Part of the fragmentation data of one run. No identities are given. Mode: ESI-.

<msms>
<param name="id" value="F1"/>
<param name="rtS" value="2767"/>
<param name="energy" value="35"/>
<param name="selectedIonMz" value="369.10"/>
<x>184.056 286.923 307.223 323.114 325.310 349.047 351.181</x>
<RelativeIntensity>15.7 1.5 3.0 100.0 1.9 1.1 6.2</RelativeIntensity>
</msms>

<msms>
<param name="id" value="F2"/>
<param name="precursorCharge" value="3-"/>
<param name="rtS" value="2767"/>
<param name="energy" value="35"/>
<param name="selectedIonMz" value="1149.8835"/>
<x>486.319 655.507 656.263 841.082 852.738 853.499 901.693 1017.219 1024.745 1037.428 1046.347 1057.593 1085.873 1092.083 1097.749 1101.091 1109.403 1115.055 1115.804 1120.895 1121.631 1123.710 1124.357 1129.656 1130.894 1131.593 1132.491 1135.622 1136.449 1436.938 1459.054 1602.834 1604.060 1682.927 1683.800 1973.698</x>
<RelativeIntensity>1.7 1.7 1.8 1.9 2.1 1.7 3.1 2.2 2.2 2.1 4.2 1.8 5.4 5.1 2.8 1.9 2.9 26.8 2.0 27.1 2.5 13.2 7.1 100.0 5.2 3.1 2.4 89.1 2.7 2.8 2.3 1.6 1.8 4.1 2.7 7.8</RelativeIntensity>
</msms>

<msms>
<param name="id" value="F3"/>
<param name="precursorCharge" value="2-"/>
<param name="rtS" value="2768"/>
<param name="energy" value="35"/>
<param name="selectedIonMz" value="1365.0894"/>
<x>1024.541 1042.372 1054.519 1072.490 1090.457 1145.786 1169.781 1197.855 1208.974 1214.719 1223.797 1263.318 1271.073 1285.704 1292.863 1307.514 1311.025 1316.914 1324.115 1325.251 1325.983 1332.194 1333.103 1334.293 1335.152 1338.643 1341.434 1342.810 1347.077 1347.809 1350.326 1480.563 1621.860 1622.627 1657.825 1687.731</x>
<RelativeIntensity>7.6 19.2 13.3 10.9 14.9 15.4 10.2 12.4 11.3 12.0 8.1 12.3 10.0 14.2 16.6 18.7 10.7 7.6 12.9 17.9 23.9 39.3 11.8 37.4 20.0 17.5 61.2 24.7 44.2 100.0 12.8 7.7 13.8 7.4 7.9 25.8</RelativeIntensity>
</msms>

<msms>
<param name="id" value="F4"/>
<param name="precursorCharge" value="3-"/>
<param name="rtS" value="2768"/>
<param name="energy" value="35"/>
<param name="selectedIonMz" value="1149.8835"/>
<x>618.502 654.482 830.673 841.104 852.793 901.767 1006.236 1033.990 1047.197 1051.763 1056.297 1071.654 1076.905 1085.560 1100.446 1101.320 1106.461 1108.995 1109.778 1114.820 1120.808 1121.716 1123.567 1126.609 1129.445 1130.091 1131.076 1132.157 1135.468 1136.105 1138.268 1180.013 1448.959 1552.500 1682.806 1684.037</x>
<RelativeIntensity>2.1 2.4 4.6 2.1 4.5 5.3 2.8 2.2 1.8 2.3 2.7 3.0 3.1 4.5 7.2 2.8 2.9 4.4 2.7 20.3 15.5 2.3 12.8 5.9 67.1 13.8 3.9 2.7 100.0 6.3 2.0 2.6 1.8 2.6 4.2 4.2</RelativeIntensity>
</msms>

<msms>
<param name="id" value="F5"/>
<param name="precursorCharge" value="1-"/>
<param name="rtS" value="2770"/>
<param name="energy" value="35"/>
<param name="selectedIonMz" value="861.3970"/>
<x>331.976 346.318 369.141 409.702 411.485 431.276 449.228 546.387 557.471 621.451 652.283 675.343 693.387 694.383 696.833 714.700 742.488 780.142 786.488 799.611 825.497 843.460 844.273 845.712</x>
<RelativeIntensity>1.6 1.3 1.2 1.2 2.8 28.2 2.2 20.6 7.4 1.9 3.6 4.0 16.9 1.5 1.2 1.2 1.2 2.8 8.3 10.3 4.3 100.0 1.9 2.7</RelativeIntensity>
</msms>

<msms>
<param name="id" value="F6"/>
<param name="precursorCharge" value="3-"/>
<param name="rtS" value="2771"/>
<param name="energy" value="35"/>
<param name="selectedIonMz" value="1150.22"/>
<x>522.690 550.205 561.615 801.430 852.527 961.313 994.230 1000.423 1036.822 1037.949 1043.386 1049.649 1055.574 1058.358 1077.008 1083.221 1100.432 1109.229 1114.722 1115.446 1120.887 1123.642 1125.984 1129.247 1129.947 1130.607 1131.328 1135.578 1136.425 1188.909 1223.211 1683.119 1684.736 1726.803 1728.951 1763.002</x>
<RelativeIntensity>3.8 4.3 2.2 3.3 2.9 3.6 2.7 4.2 3.3 2.5 2.3 3.1 2.1 2.9 3.2 6.1 13.8 3.4 49.6 7.6 29.6 9.7 4.9 63.0 10.2 5.7 2.2 100.0 5.1 2.7 2.9 3.9 2.5 4.1 3.3 2.4</RelativeIntensity>
</msms>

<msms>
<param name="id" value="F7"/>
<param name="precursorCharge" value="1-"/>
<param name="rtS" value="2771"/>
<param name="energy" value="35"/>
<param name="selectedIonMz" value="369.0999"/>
<x>184.019 233.016 279.095 280.782 307.310 309.137 310.216 311.164 323.173 325.264 351.115</x>
<RelativeIntensity>1.9 1.9 1.1 1.0 1.3 1.1 1.6 2.5 100.0 4.2 2.7</RelativeIntensity>
</msms>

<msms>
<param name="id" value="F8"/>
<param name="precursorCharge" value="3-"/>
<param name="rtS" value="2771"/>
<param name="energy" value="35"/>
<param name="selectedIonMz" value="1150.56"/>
<x>363.325 522.898 852.587 870.339 972.144 973.404 1009.781 1029.724 1031.390 1058.061 1079.588 1100.637 1107.559 1115.118 1120.897 1123.283 1126.456 1129.614 1130.397 1131.292 1132.208 1135.735 1136.488 1138.268 1152.660 1180.183 1274.521 1449.581 1523.630 1682.816 1683.804 1709.750 1726.725 1963.787 1964.536 1984.492</x>
<RelativeIntensity>1.3 1.3 1.7 2.5 2.2 1.8 2.5 3.6 2.2 8.8 2.6 2.5 1.7 22.2 11.2 11.7 3.3 100.0 2.9 3.1 4.5 92.8 1.7 2.7 1.7 1.4 1.9 2.1 2.6 4.6 2.8 1.9 1.4 8.3 66.5 1.3</RelativeIntensity>
</msms>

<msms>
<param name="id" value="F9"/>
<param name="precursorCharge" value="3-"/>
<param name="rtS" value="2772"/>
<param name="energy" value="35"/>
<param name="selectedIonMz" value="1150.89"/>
<x>523.322 821.536 830.708 853.466 892.480 1052.800 1058.764 1065.536 1068.988 1082.835 1085.592 1092.090 1095.704 1101.625 1109.298 1115.096 1117.404 1118.584 1121.076 1121.776 1123.675 1124.336 1127.829 1129.725 1130.553 1131.692 1135.630 1136.308 1203.017 1209.987 1468.945 1552.891 1684.366 1726.856 1727.723 1729.014</x>
<RelativeIntensity>5.4 2.3 2.1 11.2 7.8 3.5 8.6 4.1 4.8 5.9 4.7 5.0 5.0 2.6 11.1 46.4 4.1 2.8 18.1 15.9 4.6 12.2 2.2 100.0 36.8 3.4 76.6 60.7 3.9 2.4 2.1 2.2 4.3 2.2 4.7 4.3</RelativeIntensity>
</msms>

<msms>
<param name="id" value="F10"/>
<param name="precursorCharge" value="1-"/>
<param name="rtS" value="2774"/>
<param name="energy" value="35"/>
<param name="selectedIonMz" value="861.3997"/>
<x>332.282 374.252 431.215 449.317 527.579 528.326 539.359 546.342 557.407 675.410 693.483 742.495 786.501 799.395 825.441 843.365</x>
<RelativeIntensity>1.3 1.9 39.5 1.4 1.8 5.2 1.4 11.0 10.0 2.7 18.5 6.7 7.6 6.5 1.9 100.0</RelativeIntensity>
</msms>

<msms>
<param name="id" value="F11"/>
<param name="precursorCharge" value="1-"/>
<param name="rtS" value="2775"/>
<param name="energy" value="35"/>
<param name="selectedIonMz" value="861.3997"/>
<x>332.136 374.272 411.327 428.360 429.312 431.286 432.366 527.674 528.531 529.428 539.362 546.370 547.404 557.367 558.433 585.509 675.642 693.401 694.439 696.382 742.510 786.462 787.355 799.701 817.613 825.473 826.500 843.426 844.445</x>
<RelativeIntensity>1.9 1.8 1.6 1.1 2.4 38.2 7.4 3.4 3.4 1.6 1.3 16.4 4.6 9.2 2.1 1.4 1.5 24.2 8.8 1.5 3.7 6.6 4.3 1.7 1.2 1.2 1.3 100.0 43.3</RelativeIntensity>
</msms>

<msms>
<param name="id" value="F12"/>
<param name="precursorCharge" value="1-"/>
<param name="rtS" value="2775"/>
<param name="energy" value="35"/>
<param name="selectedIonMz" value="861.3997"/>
<x>332.026 387.379 430.168 431.236 432.334 433.341 450.421 527.452 528.410 529.406 546.339 547.511 548.450 557.428 558.398 559.265 676.494 693.658 694.465 695.482 715.231 743.388 744.487 777.136 787.568 800.535 818.601 826.534 844.483 845.499</x>
<RelativeIntensity>1.0 1.7 1.3 21.2 23.8 2.3 1.1 1.2 2.5 2.2 7.2 6.8 1.0 7.2 7.6 1.9 2.6 4.1 15.2 4.9 1.2 3.3 2.4 1.8 7.4 3.9 1.1 2.3 100.0 29.1</RelativeIntensity>
</msms>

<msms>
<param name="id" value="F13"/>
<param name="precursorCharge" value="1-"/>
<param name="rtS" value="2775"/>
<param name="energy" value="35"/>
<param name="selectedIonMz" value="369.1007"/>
<x>227.157 272.907 289.331 323.099 333.300 351.152</x>
<RelativeIntensity>1.3 1.1 2.4 100.0 1.1 4.4</RelativeIntensity>
</msms>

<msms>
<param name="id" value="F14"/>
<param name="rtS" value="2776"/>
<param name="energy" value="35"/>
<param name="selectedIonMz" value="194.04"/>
<x>99.901 136.963 150.045 176.088</x>
<RelativeIntensity>1.3 1.9 100.0 1.5</RelativeIntensity>
</msms>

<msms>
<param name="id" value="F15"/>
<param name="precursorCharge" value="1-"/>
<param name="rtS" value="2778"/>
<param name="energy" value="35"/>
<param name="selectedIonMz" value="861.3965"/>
<x>314.250 332.108 374.349 387.252 411.399 429.225 431.360 449.354 527.664 528.340 539.389 546.462 557.439 585.527 675.384 693.399 742.495 786.555 799.547 825.497 843.431</x>
<RelativeIntensity>1.3 1.0 1.7 1.2 1.5 2.4 37.5 1.7 2.6 3.1 1.1 14.2 8.6 1.0 1.3 17.9 2.7 6.6 4.8 2.6 100.0</RelativeIntensity>
</msms>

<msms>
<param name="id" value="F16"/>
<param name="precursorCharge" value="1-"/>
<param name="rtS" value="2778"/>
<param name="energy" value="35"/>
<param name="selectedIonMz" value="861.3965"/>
<x>332.184 374.363 387.348 411.284 429.468 431.253 432.330 449.375 527.346 528.332 529.367 539.369 546.369 547.371 557.322 558.437 675.435 693.421 694.475 742.557 743.463 786.443 787.587 799.460 800.516 825.413 826.541 843.452 844.425</x>
<RelativeIntensity>1.5 1.5 1.4 1.9 2.0 42.1 8.0 1.5 2.0 4.5 2.0 1.3 14.6 3.7 10.0 2.6 3.0 20.7 6.9 4.7 2.5 7.2 2.9 4.1 1.7 1.6 1.2 100.0 40.6</RelativeIntensity>
</msms>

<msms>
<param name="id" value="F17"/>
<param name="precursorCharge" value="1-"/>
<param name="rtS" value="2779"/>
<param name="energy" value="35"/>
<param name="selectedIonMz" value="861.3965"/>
<x>429.329 430.345 431.260 432.270 433.271 450.348 527.658 528.495 529.458 546.339 547.448 548.497 557.376 558.295 559.374 676.612 693.476 694.461 695.506 743.394 744.494 787.324 788.484 800.482 801.473 826.468 844.398 845.455</x>
<RelativeIntensity>1.2 1.1 20.7 25.7 3.0 1.5 1.9 2.9 4.0 3.0 7.7 1.4 1.5 5.6 1.5 2.6 3.3 17.0 2.9 4.5 1.0 7.9 3.1 3.7 1.4 1.7 100.0 30.5</RelativeIntensity>
</msms>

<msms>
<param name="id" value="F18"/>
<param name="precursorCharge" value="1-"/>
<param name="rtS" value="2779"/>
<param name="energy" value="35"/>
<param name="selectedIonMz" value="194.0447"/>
<x>99.930 137.016 150.040 176.022</x>
<RelativeIntensity>2.4 2.8 100.0 1.0</RelativeIntensity>
</msms>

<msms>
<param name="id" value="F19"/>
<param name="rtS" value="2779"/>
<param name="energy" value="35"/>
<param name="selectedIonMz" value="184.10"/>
<x>73.929 137.933 140.047 166.085</x>
<RelativeIntensity>100.0 2.7 28.0 3.4</RelativeIntensity>
</msms>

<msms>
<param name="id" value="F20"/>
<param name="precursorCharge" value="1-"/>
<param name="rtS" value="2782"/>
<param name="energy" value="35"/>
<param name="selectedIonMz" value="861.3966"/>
<x>332.254 374.168 387.311 411.382 429.183 431.256 432.343 449.316 527.626 528.450 529.497 539.503 546.314 547.274 557.345 558.354 675.281 676.286 693.396 694.384 742.542 743.601 786.404 787.469 799.423 800.437 817.524 825.392 843.420 844.430</x>
<RelativeIntensity>2.3 1.6 1.3 1.7 2.4 45.3 7.7 2.3 1.4 3.7 1.3 1.3 16.4 5.2 12.0 2.8 2.3 1.0 21.2 8.0 3.4 3.6 8.0 4.8 3.4 3.0 1.3 1.9 100.0 47.5</RelativeIntensity>
</msms>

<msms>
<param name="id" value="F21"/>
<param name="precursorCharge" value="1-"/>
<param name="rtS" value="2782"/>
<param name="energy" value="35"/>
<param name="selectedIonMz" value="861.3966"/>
<x>429.244 430.752 431.357 432.338 433.275 449.311 528.273 529.302 546.365 547.360 557.483 558.404 615.322 658.573 676.405 693.508 694.423 695.469 715.248 743.541 744.534 786.789 787.504 788.529 800.458 801.463 818.410 826.485 844.411 845.493</x>
<RelativeIntensity>1.9 2.3 17.8 17.7 3.1 1.3 1.7 3.1 7.1 9.7 4.3 6.2 1.2 1.2 2.1 4.5 17.1 2.3 1.0 4.2 1.3 1.5 7.8 1.4 2.8 1.0 1.1 1.1 100.0 24.9</RelativeIntensity>
</msms>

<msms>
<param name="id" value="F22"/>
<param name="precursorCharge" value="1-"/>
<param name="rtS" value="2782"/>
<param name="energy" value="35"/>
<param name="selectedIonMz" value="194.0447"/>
<x>99.965 137.000 149.954</x>
<RelativeIntensity>2.0 2.8 100.0</RelativeIntensity>
</msms>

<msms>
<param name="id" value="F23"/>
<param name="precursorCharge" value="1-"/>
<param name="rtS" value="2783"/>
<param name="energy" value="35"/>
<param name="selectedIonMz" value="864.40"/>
<x>374.276 376.346 431.225 432.431 433.278 486.519 497.580 528.789 529.420 530.447 546.477 547.362 548.365 557.461 558.493 559.458 560.629 585.493 587.501 612.197 660.022 677.568 694.506 695.480 696.441 744.522 788.264 789.546 801.653 817.365 827.429 842.791 843.788 845.447 846.529</x>
<RelativeIntensity>1.1 1.3 7.9 10.5 11.4 1.1 1.1 1.5 3.5 4.2 3.1 3.9 2.4 1.9 4.6 2.5 1.4 2.2 1.1 1.4 1.7 2.4 7.8 14.3 1.9 1.8 5.9 1.6 4.3 1.3 1.2 1.7 1.8 100.0 11.7</RelativeIntensity>
</msms>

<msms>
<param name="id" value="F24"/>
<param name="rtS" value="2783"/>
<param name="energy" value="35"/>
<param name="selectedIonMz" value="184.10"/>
<x>73.907 138.137 139.134 140.021 164.072 165.887 166.929</x>
<RelativeIntensity>100.0 1.1 1.9 29.2 1.2 23.6 3.3</RelativeIntensity>
</msms>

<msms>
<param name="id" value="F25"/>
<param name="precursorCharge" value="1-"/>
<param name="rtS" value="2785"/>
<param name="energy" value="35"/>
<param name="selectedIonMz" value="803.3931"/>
<x>342.312 353.136 355.310 373.308 383.357 488.383 496.462 557.506 575.822 700.385 766.804 785.522 794.133</x>
<RelativeIntensity>3.8 5.5 13.6 100.0 4.9 9.1 3.7 1.1 1.4 3.6 1.1 9.0 8.1</RelativeIntensity>
</msms>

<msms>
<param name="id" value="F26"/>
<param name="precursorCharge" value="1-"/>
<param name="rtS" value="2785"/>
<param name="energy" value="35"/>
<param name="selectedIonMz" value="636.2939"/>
<x>193.917 208.165 209.239 227.045 374.253 389.217 392.288 471.482 593.448 617.319 618.371</x>
<RelativeIntensity>1.4 4.8 1.3 8.8 100.0 1.2 96.0 8.0 3.9 6.5 14.0</RelativeIntensity>
</msms>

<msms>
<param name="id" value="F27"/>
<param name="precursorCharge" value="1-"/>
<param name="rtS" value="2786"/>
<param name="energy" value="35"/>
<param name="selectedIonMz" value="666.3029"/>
<x>241.194 277.293 388.233 405.218 406.370 503.542 620.647 630.721 643.926 648.388 649.464</x>
<RelativeIntensity>3.4 3.2 100.0 7.2 30.8 4.3 3.0 5.6 18.1 5.7 3.7</RelativeIntensity>
</msms>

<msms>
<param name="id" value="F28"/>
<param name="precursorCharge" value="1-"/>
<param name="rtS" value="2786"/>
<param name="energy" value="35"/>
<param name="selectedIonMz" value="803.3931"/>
<x>228.131 245.020 274.984 331.075 332.256 353.431 354.279 355.355 356.336 371.315 373.305 374.163 411.438 488.469 497.275 511.047 527.734 619.576 673.472 709.331 738.306 741.773 767.820 771.997 785.158 786.359</x>
<RelativeIntensity>2.3 1.5 1.3 6.4 2.8 1.2 1.6 3.5 21.8 7.0 100.0 58.8 1.9 4.6 11.5 6.5 1.9 3.0 2.6 2.4 1.0 1.6 2.2 4.4 5.1 20.0</RelativeIntensity>
</msms>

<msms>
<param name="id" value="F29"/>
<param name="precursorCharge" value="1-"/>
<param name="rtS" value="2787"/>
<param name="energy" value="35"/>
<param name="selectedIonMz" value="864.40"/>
<x>294.327 316.701 374.218 376.246 430.162 431.269 432.361 433.231 434.448 451.314 528.373 547.569 548.451 558.369 559.422 586.530 633.382 641.273 657.552 676.398 694.011 694.970 695.585 696.415 716.228 744.389 788.027 788.653 801.642 804.421 820.946 843.074 843.689 845.441 846.552 849.161</x>
<RelativeIntensity>1.3 2.3 1.6 1.7 1.5 8.7 11.2 4.1 2.3 3.3 4.0 11.9 2.6 2.0 2.4 1.6 1.4 4.2 1.3 8.6 7.5 14.9 13.4 5.5 2.1 8.6 4.1 1.7 2.1 1.9 2.5 2.9 2.3 100.0 24.5 2.0</RelativeIntensity>
</msms>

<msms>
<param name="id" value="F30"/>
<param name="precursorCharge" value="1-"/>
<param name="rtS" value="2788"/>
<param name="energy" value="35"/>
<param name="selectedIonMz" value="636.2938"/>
<x>208.068 209.093 225.987 227.064 330.261 374.266 392.247 471.364 489.237 578.062 608.038 616.912 618.481</x>
<RelativeIntensity>2.3 4.3 2.9 1.9 1.5 100.0 66.7 1.1 1.7 1.4 2.8 1.3 12.8</RelativeIntensity>
</msms>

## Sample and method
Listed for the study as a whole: food metagenome, blank sample
Instrument: LTQ-FT (Thermo Fisher Scientific)
Sample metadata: food: Liquid milk; organism: food metagenome
Dataset: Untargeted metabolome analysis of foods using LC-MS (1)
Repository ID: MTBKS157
